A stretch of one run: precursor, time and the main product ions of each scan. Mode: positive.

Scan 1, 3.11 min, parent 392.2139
84.045 = 26, 120.080 = 77, 136.076 = 39, 138.093 = 44, 155.118 = 24, 167.083 = 40, 182.128 = 93, 183.114 = 100,
185.093 = 22, 200.138 = 27

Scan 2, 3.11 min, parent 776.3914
229.119 = 9, 233.161 = 10, 244.127 = 9, 261.161 = 12, 373.172 = 10, 388.181 = 100, 389.187 = 21, 389.224 = 9,
516.243 = 9, 776.396 = 14

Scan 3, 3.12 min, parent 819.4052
286.139 = 31, 357.176 = 61, 442.234 = 29, 442.267 = 28, 470.260 = 32, 569.251 = 33, 587.268 = 67, 700.357 = 53,
816.447 = 36, 819.412 = 100

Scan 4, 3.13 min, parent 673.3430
203.103 = 28, 215.137 = 47, 217.119 = 100, 227.103 = 43, 229.118 = 57, 229.154 = 30, 243.133 = 27, 258.108 = 30,
328.183 = 27, 344.158 = 28

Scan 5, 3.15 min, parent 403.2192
86.096 = 29, 129.102 = 100, 143.118 = 61, 157.097 = 62, 157.133 = 33, 173.127 = 29, 201.122 = 65, 219.133 = 35,
247.126 = 34, 263.137 = 73

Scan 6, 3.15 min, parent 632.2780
102.055 = 59, 172.062 = 72, 187.107 = 26, 215.139 = 38, 229.151 = 36, 241.081 = 30, 242.149 = 33, 259.091 = 100,
301.104 = 82, 430.151 = 31

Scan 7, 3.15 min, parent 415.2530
84.080 = 38, 86.096 = 91, 110.071 = 67, 116.070 = 58, 127.087 = 48, 129.102 = 100, 143.116 = 69, 159.108 = 56,
201.119 = 44, 229.153 = 47

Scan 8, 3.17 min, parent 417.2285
84.080 = 30, 86.094 = 69, 110.070 = 45, 127.085 = 100, 129.100 = 59, 143.118 = 85, 155.079 = 69, 159.110 = 39,
183.111 = 26, 201.123 = 50

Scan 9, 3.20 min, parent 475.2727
86.096 = 48, 102.054 = 29, 185.092 = 30, 186.124 = 28, 187.144 = 28, 197.129 = 31, 203.101 = 28, 215.137 = 100,
231.095 = 32, 243.133 = 69

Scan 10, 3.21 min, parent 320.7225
84.081 = 20, 86.096 = 17, 120.080 = 16, 129.101 = 45, 130.086 = 33, 143.117 = 55, 147.113 = 69, 226.154 = 18,
244.164 = 100, 245.166 = 14

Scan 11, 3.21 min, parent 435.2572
86.097 = 15, 185.164 = 100, 199.107 = 27, 204.134 = 17, 213.159 = 15, 215.138 = 14, 227.101 = 48, 318.175 = 33,
329.181 = 22, 431.259 = 24

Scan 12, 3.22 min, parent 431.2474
86.096 = 48, 120.081 = 39, 132.101 = 30, 143.118 = 100, 173.127 = 59, 197.128 = 72, 201.120 = 41, 215.138 = 52,
221.128 = 33, 243.132 = 35

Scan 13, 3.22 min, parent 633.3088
143.118 = 18, 189.085 = 11, 215.137 = 23, 217.082 = 40, 243.131 = 12, 244.093 = 10, 247.130 = 24, 274.103 = 100,
359.191 = 22, 387.185 = 30

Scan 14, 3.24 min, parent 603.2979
143.117 = 100, 171.112 = 59, 201.123 = 16, 228.133 = 96, 229.120 = 19, 245.076 = 21, 263.086 = 70, 286.140 = 21,
313.222 = 45, 341.216 = 14

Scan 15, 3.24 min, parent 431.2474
86.095 = 46, 120.080 = 25, 130.049 = 24, 143.116 = 33, 173.129 = 69, 183.110 = 24, 187.143 = 66, 197.128 = 40,
201.123 = 56, 215.139 = 100

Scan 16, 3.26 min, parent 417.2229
86.096 = 94, 116.068 = 28, 120.079 = 37, 129.100 = 52, 143.118 = 70, 159.108 = 41, 173.128 = 100, 197.128 = 25,
201.122 = 42, 247.112 = 37

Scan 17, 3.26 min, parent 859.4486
243.137 = 26, 260.160 = 27, 388.146 = 28, 487.217 = 27, 501.227 = 44, 600.297 = 57, 614.312 = 30, 696.352 = 39,
713.383 = 61, 859.449 = 100

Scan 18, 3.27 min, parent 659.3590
169.132 = 29, 187.108 = 35, 197.126 = 35, 199.107 = 40, 201.122 = 25, 215.140 = 32, 227.101 = 100, 229.153 = 27,
340.186 = 38, 459.245 = 71

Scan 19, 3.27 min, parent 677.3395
157.132 = 22, 185.126 = 39, 197.128 = 32, 201.121 = 27, 213.087 = 40, 229.123 = 23, 231.099 = 23, 286.139 = 22,
362.135 = 100, 363.135 = 22

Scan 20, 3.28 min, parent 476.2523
86.097 = 56, 136.076 = 41, 141.101 = 43, 183.111 = 48, 186.123 = 100, 187.109 = 37, 200.138 = 67, 211.105 = 47,
215.136 = 33, 228.133 = 76

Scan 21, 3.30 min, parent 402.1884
86.096 = 100, 110.069 = 82, 136.075 = 55, 141.066 = 44, 143.118 = 54, 165.056 = 36, 171.113 = 44, 195.086 = 48,
254.152 = 49, 302.149 = 43

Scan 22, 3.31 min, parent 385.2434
84.083 = 11, 86.098 = 30, 110.069 = 22, 116.070 = 36, 120.081 = 9, 143.117 = 100, 144.118 = 11, 171.113 = 17,
183.148 = 14, 215.135 = 25

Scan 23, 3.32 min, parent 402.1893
86.094 = 60, 110.071 = 100, 136.076 = 77, 143.117 = 45, 165.052 = 50, 171.110 = 45, 175.116 = 62, 252.108 = 59,
309.129 = 59, 380.164 = 39

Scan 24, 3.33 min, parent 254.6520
84.082 = 25, 110.071 = 100, 115.085 = 9, 120.080 = 22, 129.102 = 16, 136.075 = 9, 158.089 = 13, 164.115 = 30,
175.121 = 45, 178.127 = 8

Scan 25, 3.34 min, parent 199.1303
83.061 = 15, 84.084 = 21, 93.045 = 18, 95.061 = 15, 110.072 = 100, 119.053 = 8, 129.101 = 11, 130.055 = 7,
130.088 = 7, 178.133 = 11

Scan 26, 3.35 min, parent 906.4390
416.175 = 18, 527.242 = 21, 545.255 = 18, 656.287 = 28, 674.297 = 35, 706.322 = 14, 769.370 = 19, 787.381 = 32,
788.388 = 15, 906.441 = 100

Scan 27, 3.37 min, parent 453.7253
86.096 = 24, 102.055 = 28, 120.066 = 66, 129.101 = 29, 173.092 = 19, 173.128 = 100, 201.123 = 74, 215.140 = 31,
228.132 = 49, 229.156 = 21

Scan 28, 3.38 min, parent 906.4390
516.231 = 15, 527.246 = 21, 545.260 = 20, 656.292 = 39, 657.294 = 19, 674.300 = 42, 675.304 = 21, 769.378 = 20,
787.385 = 40, 906.445 = 100

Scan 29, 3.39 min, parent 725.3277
171.109 = 18, 174.057 = 23, 185.130 = 19, 201.127 = 23, 218.111 = 21, 288.098 = 48, 291.168 = 45, 416.210 = 42,
435.162 = 19, 725.326 = 100

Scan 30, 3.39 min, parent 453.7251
102.054 = 33, 120.081 = 49, 129.101 = 100, 136.076 = 32, 157.097 = 47, 166.084 = 42, 173.127 = 48, 201.121 = 33,
231.109 = 65, 277.117 = 54

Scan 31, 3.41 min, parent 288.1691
84.080 = 58, 86.097 = 30, 110.072 = 50, 112.086 = 35, 120.080 = 81, 129.102 = 63, 158.091 = 31, 175.120 = 100,
197.130 = 27, 232.141 = 29

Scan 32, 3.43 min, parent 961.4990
487.211 = 16, 583.276 = 16, 600.298 = 38, 601.313 = 14, 614.308 = 24, 696.347 = 18, 713.382 = 47, 714.384 = 18,
841.439 = 22, 961.501 = 100

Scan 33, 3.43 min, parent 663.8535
131.118 = 27, 225.121 = 27, 242.149 = 99, 243.150 = 22, 272.172 = 78, 371.190 = 30, 373.218 = 100, 374.224 = 25,
486.301 = 32, 585.370 = 23

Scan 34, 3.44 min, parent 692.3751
240.134 = 40, 259.089 = 20, 342.129 = 100, 343.132 = 20, 360.142 = 38, 413.165 = 88, 414.169 = 22, 431.177 = 52,
479.255 = 22, 690.358 = 25

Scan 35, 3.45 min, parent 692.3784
240.134 = 19, 241.083 = 20, 259.092 = 18, 342.131 = 54, 360.140 = 40, 413.164 = 100, 414.165 = 23, 431.181 = 39,
690.344 = 22, 692.371 = 36

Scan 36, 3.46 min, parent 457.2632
129.101 = 49, 136.074 = 100, 143.118 = 38, 185.093 = 60, 201.120 = 65, 213.086 = 97, 215.140 = 63, 228.135 = 46,
229.153 = 97, 243.135 = 57

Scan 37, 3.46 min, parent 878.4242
136.076 = 9, 278.115 = 11, 314.134 = 15, 413.200 = 14, 431.210 = 69, 432.214 = 20, 448.219 = 26, 449.223 = 9,
545.255 = 13, 878.422 = 100

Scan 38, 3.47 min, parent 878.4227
213.088 = 16, 219.133 = 8, 314.134 = 18, 334.176 = 12, 413.201 = 17, 431.212 = 100, 432.218 = 31, 448.219 = 38,
545.254 = 20, 878.422 = 85

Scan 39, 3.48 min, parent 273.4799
84.081 = 18, 86.096 = 13, 110.071 = 100, 120.081 = 18, 122.069 = 18, 129.100 = 18, 156.076 = 21, 175.117 = 13,
178.060 = 16, 195.084 = 29

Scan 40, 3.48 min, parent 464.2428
86.096 = 64, 120.081 = 100, 136.075 = 58, 173.126 = 80, 186.087 = 56, 201.121 = 85, 205.094 = 76, 215.137 = 96,
229.117 = 77, 262.119 = 59

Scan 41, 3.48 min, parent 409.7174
84.045 = 28, 86.096 = 57, 110.070 = 100, 129.101 = 44, 136.075 = 34, 147.113 = 36, 156.078 = 92, 187.106 = 40,
199.180 = 96, 215.137 = 36

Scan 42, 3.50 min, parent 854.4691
427.230 = 15, 527.289 = 14, 538.259 = 34, 555.288 = 63, 556.294 = 15, 640.376 = 15, 651.348 = 44, 668.373 = 100,
669.374 = 37, 854.471 = 24

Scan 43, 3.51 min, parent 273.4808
84.080 = 19, 110.072 = 100, 120.084 = 19, 122.073 = 15, 129.103 = 27, 130.085 = 20, 136.076 = 16, 156.076 = 34,
173.129 = 13, 201.123 = 19

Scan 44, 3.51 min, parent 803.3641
542.284 = 15, 543.280 = 15, 558.251 = 100, 559.254 = 17, 575.219 = 20, 613.310 = 27, 712.392 = 19, 800.404 = 25,
800.453 = 17, 801.429 = 54

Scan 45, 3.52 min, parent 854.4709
187.107 = 13, 328.161 = 12, 538.259 = 38, 555.286 = 58, 556.288 = 18, 623.348 = 13, 651.344 = 43, 668.372 = 100,
669.374 = 33, 854.466 = 21

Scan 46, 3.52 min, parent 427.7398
187.107 = 100, 188.109 = 11, 197.129 = 10, 200.102 = 18, 217.132 = 9, 228.135 = 10, 229.153 = 10, 243.108 = 11,
279.129 = 12, 314.151 = 10

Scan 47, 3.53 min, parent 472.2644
86.096 = 55, 129.103 = 36, 183.112 = 43, 199.178 = 93, 215.136 = 39, 227.174 = 47, 229.118 = 100, 229.154 = 74,
243.134 = 58, 247.126 = 41

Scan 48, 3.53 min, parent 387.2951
84.081 = 68, 86.096 = 23, 110.070 = 30, 129.102 = 25, 129.140 = 16, 130.061 = 17, 183.148 = 100, 184.148 = 16,
228.205 = 38, 274.211 = 27

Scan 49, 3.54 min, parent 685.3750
200.104 = 77, 328.161 = 49, 388.186 = 72, 425.181 = 31, 472.245 = 100, 538.264 = 81, 555.294 = 80, 556.294 = 29,
668.381 = 51, 683.415 = 29

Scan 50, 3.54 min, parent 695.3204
203.100 = 72, 217.081 = 43, 242.112 = 46, 260.125 = 98, 272.160 = 100, 345.213 = 73, 373.208 = 93, 472.276 = 40,
672.293 = 44, 692.374 = 43

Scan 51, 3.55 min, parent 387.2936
84.080 = 100, 110.072 = 66, 120.078 = 31, 129.102 = 41, 143.116 = 33, 175.145 = 31, 183.148 = 91, 228.210 = 67,
274.212 = 58, 387.288 = 45

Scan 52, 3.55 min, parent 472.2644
129.101 = 38, 136.076 = 36, 185.163 = 40, 201.123 = 49, 213.160 = 56, 215.138 = 46, 229.118 = 68, 229.153 = 100,
242.152 = 41, 243.133 = 100

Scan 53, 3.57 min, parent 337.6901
84.080 = 64, 102.056 = 34, 110.070 = 47, 129.103 = 100, 136.075 = 69, 143.117 = 30, 147.115 = 32, 170.059 = 32,
197.128 = 37, 244.163 = 35

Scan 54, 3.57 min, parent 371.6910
86.097 = 33, 110.071 = 60, 131.080 = 29, 143.118 = 19, 156.078 = 100, 157.132 = 18, 197.127 = 29, 215.140 = 56,
243.133 = 33, 269.158 = 24

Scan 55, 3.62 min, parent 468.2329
86.097 = 23, 120.081 = 37, 129.104 = 42, 136.075 = 28, 187.108 = 100, 201.121 = 25, 215.138 = 26, 229.153 = 26,
243.132 = 24, 244.131 = 23

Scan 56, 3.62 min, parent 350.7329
86.095 = 67, 110.070 = 38, 120.081 = 62, 129.099 = 53, 160.041 = 100, 175.116 = 28, 183.151 = 38, 185.165 = 77,
214.128 = 30, 229.154 = 28

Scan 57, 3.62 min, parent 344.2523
86.096 = 100, 110.072 = 65, 129.102 = 52, 143.118 = 69, 147.112 = 89, 155.083 = 67, 185.165 = 70, 187.145 = 64,
229.153 = 58, 244.167 = 48

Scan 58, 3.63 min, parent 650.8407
102.054 = 21, 147.114 = 31, 157.133 = 100, 185.127 = 91, 240.097 = 18, 243.134 = 23, 246.181 = 27, 258.106 = 32,
314.172 = 27, 331.197 = 18

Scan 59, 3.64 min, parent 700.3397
159.110 = 68, 187.106 = 100, 215.139 = 45, 316.146 = 35, 358.158 = 35, 359.202 = 43, 431.176 = 86, 516.264 = 37,
544.258 = 51, 545.264 = 30

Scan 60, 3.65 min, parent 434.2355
84.080 = 26, 110.072 = 57, 120.080 = 39, 129.101 = 100, 136.077 = 51, 147.113 = 51, 171.113 = 34, 197.125 = 30,
201.122 = 36, 253.093 = 35

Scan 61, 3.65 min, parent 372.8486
86.096 = 41, 110.071 = 45, 120.080 = 40, 129.102 = 56, 136.075 = 100, 173.128 = 58, 175.117 = 36, 201.122 = 54,
215.136 = 34, 243.133 = 39

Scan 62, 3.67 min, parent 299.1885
84.081 = 55, 110.071 = 100, 120.081 = 39, 129.103 = 61, 136.075 = 29, 141.100 = 28, 147.110 = 35, 156.076 = 44,
175.120 = 29, 201.122 = 29

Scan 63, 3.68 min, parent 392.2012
110.070 = 51, 120.080 = 100, 129.102 = 59, 136.075 = 18, 141.102 = 14, 147.112 = 30, 175.119 = 15, 187.107 = 30,
225.098 = 20, 235.106 = 32

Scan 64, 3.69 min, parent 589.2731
86.097 = 19, 129.102 = 24, 147.074 = 23, 147.112 = 19, 157.133 = 100, 185.128 = 98, 187.109 = 27, 199.178 = 19,
201.123 = 20, 587.349 = 26

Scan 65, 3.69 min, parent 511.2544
110.070 = 49, 120.080 = 80, 129.100 = 75, 156.076 = 100, 187.110 = 49, 201.123 = 57, 215.140 = 52, 219.148 = 99,
227.110 = 53, 509.275 = 53

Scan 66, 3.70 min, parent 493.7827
129.102 = 100, 171.150 = 33, 173.128 = 33, 185.165 = 34, 199.182 = 26, 201.122 = 40, 215.140 = 27, 218.149 = 28,
229.118 = 31, 237.135 = 62

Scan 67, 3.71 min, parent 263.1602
83.062 = 14, 84.080 = 49, 86.096 = 12, 110.071 = 100, 116.069 = 10, 120.082 = 29, 129.101 = 53, 130.086 = 12,
147.112 = 17, 175.119 = 26

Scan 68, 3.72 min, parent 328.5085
84.080 = 34, 86.096 = 23, 102.054 = 22, 110.071 = 99, 129.102 = 100, 130.086 = 23, 136.075 = 18, 143.118 = 21,
147.113 = 28, 175.118 = 46

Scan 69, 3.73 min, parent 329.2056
84.080 = 34, 86.097 = 34, 110.071 = 80, 120.082 = 25, 129.102 = 100, 147.110 = 23, 173.124 = 38, 183.148 = 27,
212.104 = 96, 275.206 = 21

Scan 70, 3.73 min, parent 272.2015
84.080 = 81, 86.095 = 21, 110.071 = 100, 112.085 = 26, 129.100 = 53, 130.063 = 23, 132.078 = 22, 159.094 = 23,
170.059 = 26, 175.120 = 58

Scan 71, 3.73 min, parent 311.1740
84.080 = 65, 86.096 = 54, 110.071 = 92, 120.080 = 80, 129.102 = 100, 130.084 = 34, 136.076 = 45, 158.091 = 38,
175.119 = 63, 235.109 = 47

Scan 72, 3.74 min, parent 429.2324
84.081 = 39, 86.095 = 39, 110.070 = 36, 120.079 = 26, 129.101 = 100, 136.073 = 33, 147.113 = 24, 201.124 = 28,
211.143 = 25, 227.113 = 36

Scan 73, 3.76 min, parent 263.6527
84.082 = 25, 86.097 = 9, 110.072 = 100, 120.082 = 13, 129.101 = 31, 130.085 = 8, 136.075 = 12, 175.118 = 17,
176.119 = 6, 178.134 = 6

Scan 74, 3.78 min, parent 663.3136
285.118 = 16, 303.131 = 23, 361.181 = 19, 386.165 = 29, 404.180 = 15, 517.207 = 24, 535.217 = 22, 628.343 = 100,
629.343 = 39, 663.316 = 24

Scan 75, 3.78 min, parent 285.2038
84.081 = 29, 86.097 = 45, 110.071 = 55, 129.102 = 63, 130.088 = 41, 147.113 = 73, 175.118 = 25, 185.163 = 19,
226.154 = 28, 244.165 = 100

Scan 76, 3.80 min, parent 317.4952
84.081 = 17, 86.097 = 18, 110.071 = 100, 120.081 = 14, 129.102 = 34, 131.081 = 15, 156.077 = 41, 181.108 = 22,
209.104 = 17, 227.112 = 20

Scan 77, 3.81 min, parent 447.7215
110.071 = 70, 129.102 = 64, 155.081 = 30, 156.077 = 26, 178.061 = 26, 187.146 = 30, 195.087 = 100, 201.121 = 27,
244.127 = 92, 308.171 = 28

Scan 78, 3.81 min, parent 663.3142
202.083 = 34, 230.077 = 100, 284.197 = 40, 330.204 = 30, 343.161 = 50, 361.184 = 29, 628.343 = 77, 629.347 = 29,
660.354 = 48, 661.347 = 48

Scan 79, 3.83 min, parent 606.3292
187.108 = 7, 187.144 = 100, 188.147 = 12, 215.139 = 43, 233.162 = 8, 244.163 = 8, 341.216 = 48, 342.218 = 8,
344.182 = 7, 412.257 = 12

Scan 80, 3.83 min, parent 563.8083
86.096 = 32, 129.099 = 28, 200.102 = 90, 201.086 = 72, 201.124 = 26, 212.102 = 43, 218.112 = 100, 229.117 = 24,
242.147 = 30, 470.294 = 24

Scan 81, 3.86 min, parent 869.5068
272.159 = 57, 371.232 = 23, 467.258 = 37, 481.275 = 23, 485.269 = 31, 580.343 = 86, 581.342 = 25, 598.352 = 100,
599.360 = 32, 869.505 = 64

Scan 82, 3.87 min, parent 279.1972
84.079 = 41, 86.097 = 47, 110.072 = 60, 112.088 = 30, 115.086 = 28, 129.102 = 56, 175.119 = 100, 183.150 = 34,
225.170 = 57, 242.194 = 29

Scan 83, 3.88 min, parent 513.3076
129.105 = 73, 143.118 = 42, 171.112 = 46, 199.180 = 40, 201.123 = 47, 215.140 = 42, 228.134 = 100, 229.120 = 41,
313.224 = 78, 428.259 = 76

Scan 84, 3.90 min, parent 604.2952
129.101 = 23, 157.133 = 52, 159.089 = 17, 185.128 = 100, 185.165 = 16, 187.108 = 28, 213.161 = 19, 228.135 = 21,
284.196 = 51, 341.219 = 18

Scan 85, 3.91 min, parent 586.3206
129.102 = 41, 171.148 = 49, 199.142 = 33, 230.076 = 100, 230.148 = 18, 279.131 = 18, 300.191 = 28, 314.169 = 20,
343.159 = 22, 385.210 = 16

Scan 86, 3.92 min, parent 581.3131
129.102 = 36, 187.110 = 24, 197.126 = 27, 199.182 = 19, 215.138 = 100, 243.133 = 31, 326.168 = 29, 379.201 = 21,
397.207 = 18, 563.286 = 25

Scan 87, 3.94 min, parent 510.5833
110.070 = 31, 129.102 = 46, 136.076 = 98, 175.119 = 61, 201.123 = 94, 229.117 = 32, 304.160 = 33, 417.242 = 38,
488.282 = 100, 489.286 = 28

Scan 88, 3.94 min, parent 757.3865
129.103 = 41, 217.119 = 10, 229.152 = 9, 276.160 = 10, 372.200 = 10, 444.209 = 15, 754.383 = 13, 755.368 = 13,
755.431 = 13, 757.386 = 100

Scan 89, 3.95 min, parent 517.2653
104.053 = 38, 129.102 = 67, 150.057 = 76, 197.127 = 36, 215.138 = 100, 228.134 = 83, 233.096 = 39, 251.106 = 57,
397.203 = 43, 435.190 = 35

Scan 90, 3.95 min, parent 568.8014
129.101 = 73, 136.075 = 35, 156.075 = 31, 159.112 = 47, 187.108 = 45, 187.144 = 100, 200.138 = 33, 215.139 = 95,
229.155 = 31, 315.160 = 40

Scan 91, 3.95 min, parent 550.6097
129.101 = 100, 143.117 = 41, 159.091 = 99, 173.129 = 45, 199.179 = 81, 201.120 = 69, 212.100 = 42, 215.135 = 40,
240.099 = 70, 260.196 = 38

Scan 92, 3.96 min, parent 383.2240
86.096 = 31, 110.071 = 100, 120.081 = 51, 129.101 = 71, 169.096 = 42, 169.133 = 66, 186.123 = 49, 197.129 = 36,
214.118 = 59, 252.109 = 46

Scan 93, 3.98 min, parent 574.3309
129.103 = 53, 136.077 = 28, 147.109 = 22, 201.124 = 30, 203.117 = 37, 214.119 = 100, 215.136 = 23, 242.151 = 29,
243.133 = 36, 572.343 = 23

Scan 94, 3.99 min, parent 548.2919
110.071 = 13, 129.102 = 100, 136.075 = 21, 215.137 = 22, 216.110 = 27, 223.106 = 35, 244.111 = 15, 261.153 = 15,
285.153 = 15, 357.141 = 14

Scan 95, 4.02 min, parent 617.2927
126.022 = 100, 129.100 = 76, 143.083 = 40, 147.062 = 38, 159.077 = 53, 245.127 = 38, 462.262 = 52, 480.277 = 39,
540.011 = 71, 599.265 = 55

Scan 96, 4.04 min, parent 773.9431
126.021 = 4, 462.264 = 20, 463.268 = 6, 480.275 = 100, 481.278 = 30, 482.276 = 9, 498.285 = 22, 499.287 = 7,
516.297 = 7

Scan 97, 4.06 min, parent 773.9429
126.021 = 5, 355.265 = 3, 462.266 = 22, 463.269 = 6, 480.277 = 100, 481.281 = 27, 482.279 = 8, 498.288 = 20,
499.292 = 7, 516.298 = 8

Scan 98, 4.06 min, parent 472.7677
86.095 = 26, 143.115 = 32, 169.131 = 23, 197.123 = 36, 215.135 = 34, 231.111 = 22, 242.149 = 56, 299.168 = 25,
428.262 = 100, 429.256 = 24

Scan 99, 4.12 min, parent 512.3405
126.021 = 100, 147.115 = 22, 159.114 = 22, 171.114 = 19, 199.147 = 19, 213.161 = 23, 319.238 = 20, 337.251 = 68,
355.259 = 32, 462.263 = 26

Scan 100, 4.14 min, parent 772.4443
126.021 = 4, 259.200 = 3, 462.265 = 22, 463.268 = 5, 480.274 = 100, 481.278 = 30, 482.276 = 8, 498.284 = 27,
499.287 = 6, 516.294 = 7

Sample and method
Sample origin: Mus musculus
Mass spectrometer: maXis
Run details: material: duodenum; method: C18 reverse phase, ESI positive, maXis Impact HD; background: antibiotic treated (ampicillin, vancomycin, neomycin, metronidazole); health: healthy; extract: methanol-water (7:3); treatment: gavage of Tyrosocholic acid
Project: Antibiotic Mice All Tissue
Keywords: Antibiotics, Bile Acids, Mice tissue
